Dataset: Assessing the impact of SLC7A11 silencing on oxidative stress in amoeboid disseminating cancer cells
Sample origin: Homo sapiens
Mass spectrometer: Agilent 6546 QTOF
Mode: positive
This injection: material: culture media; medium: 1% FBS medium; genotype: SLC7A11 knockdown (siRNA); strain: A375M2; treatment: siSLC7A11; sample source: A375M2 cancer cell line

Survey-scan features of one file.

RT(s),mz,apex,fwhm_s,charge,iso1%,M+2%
564,425.210,1.1e4,5,-,-,-
564,117.930,5.9e3,8,-,-,-
565,187.095,3.9e4,5,1,11,-
565,243.085,2.1e4,5,1,16,-
565,543.015,1.7e4,10,1,24,-
565,558.982,1.3e4,9,1,35,-
565,591.050,6.1e3,5,-,-,-
566,391.078,1.1e4,9,-,-,-
566,734.944,6.2e3,9,-,-,-
567,345.075,4.4e4,9,1,18,8
567,322.134,1.7e4,7,1,17,-
567,341.111,1.4e4,5,-,-,-
567,407.184,1.2e4,9,-,-,-
567,865.099,9.2e3,8,1,45,-
567,300.153,8.9e3,9,-,-,-
567,1041.061,7.5e3,7,-,-,-
567,566.839,7.3e3,44,-,-,-
567,300.163,7.0e3,9,-,-,-
567,208.095,6.9e3,8,-,-,-
568,289.173,4.4e4,5,1,16,-
568,105.044,3.7e4,8,-,-,-
568,108.055,3.5e4,8,-,-,-
568,146.059,3.0e4,8,1,16,-
568,162.090,2.8e4,7,1,15,-
568,279.131,2.7e4,8,1,21,-
568,696.997,2.4e4,9,1,25,-
568,118.064,2.4e4,8,-,-,-
568,121.063,2.1e4,6,-,-,-
568,118.040,1.7e4,8,-,-,-
568,188.069,1.6e4,9,-,-,-
568,117.056,1.5e4,8,-,-,-
568,375.100,1.3e4,8,1,34,-
568,849.130,1.2e4,8,1,39,-
568,137.058,1.1e4,7,-,-,-
568,116.048,1.1e4,7,-,-,-
568,145.064,1.0e4,8,-,-,-
568,507.048,9.5e3,9,-,-,-
568,229.152,8.6e3,4,-,-,-
568,673.173,8.3e3,8,-,-,-
568,811.176,7.2e3,6,-,-,-
568,301.083,7.0e3,8,-,-,-
568,289.117,6.5e3,7,-,-,-
569,827.153,4.2e4,7,1,42,14
569,106.064,3.9e4,8,-,-,-
569,957.311,3.1e4,6,1,61,16
569,372.119,2.1e4,6,1,17,-
569,657.207,1.8e4,7,1,41,-
569,505.058,1.7e4,9,1,42,-
569,133.051,1.5e4,8,-,-,-
569,130.158,1.5e4,5,-,-,-
569,103.053,1.4e4,10,-,-,-
569,233.126,1.2e4,8,-,-,-
569,174.021,1.1e4,9,-,-,-
569,1171.218,9.9e3,6,1,48,-
569,251.100,8.8e3,5,-,-,-
569,160.074,7.2e3,7,-,-,-
569,152.996,6.6e3,13,-,-,-
570,893.316,2.3e4,4,1,47,-
570,696.532,1.4e4,5,1,46,-
570,613.245,1.1e4,7,1,44,-
570,527.049,1.1e4,10,-,-,-
570,291.092,1.0e4,5,-,-,-
570,115.085,7.4e3,9,-,-,-
570,244.146,6.0e3,7,-,-,-
570,871.116,5.9e3,8,-,-,-
571,829.321,2.3e4,5,1,49,-
571,571.220,2.0e4,6,1,45,22
571,593.211,1.8e4,6,1,34,-
571,763.159,1.8e4,6,1,35,-
571,113.070,1.5e4,9,-,-,-
571,290.100,1.5e4,5,1,32,-
571,244.094,1.0e4,6,-,-,-
571,320.119,9.6e3,7,-,-,-
571,609.178,8.1e3,5,-,-,-
571,851.302,7.3e3,4,-,-,-
571,785.139,6.7e3,5,-,-,-
572,124.074,3.7e4,8,1,11,-
572,141.064,3.1e4,8,-,-,-
572,765.327,2.2e4,5,1,58,-
572,545.184,2.2e4,5,1,26,-
572,507.226,2.1e4,5,1,45,23
572,179.116,2.0e4,7,-,-,-
572,101.070,1.7e4,7,-,-,-
572,144.100,1.5e4,7,-,-,-
572,787.308,1.4e4,5,-,-,-
572,857.316,1.4e4,5,1,38,-
572,311.106,1.4e4,8,1,35,-
572,453.204,1.3e4,4,-,-,-
572,619.169,1.2e4,5,-,-,-
572,861.293,1.1e4,5,-,-,-
572,197.362,1.1e4,6,-,-,-
572,441.063,1.0e4,6,-,-,-
572,615.195,9.2e3,5,-,-,-
572,197.378,8.8e3,6,3,39,-
572,327.083,8.3e3,7,-,-,-
572,197.395,8.2e3,6,-,-,-
572,795.131,7.1e3,5,-,-,-
572,267.062,7.0e3,7,-,-,-
572,603.194,6.7e3,5,-,-,-
572,127.121,5.9e3,6,-,-,-
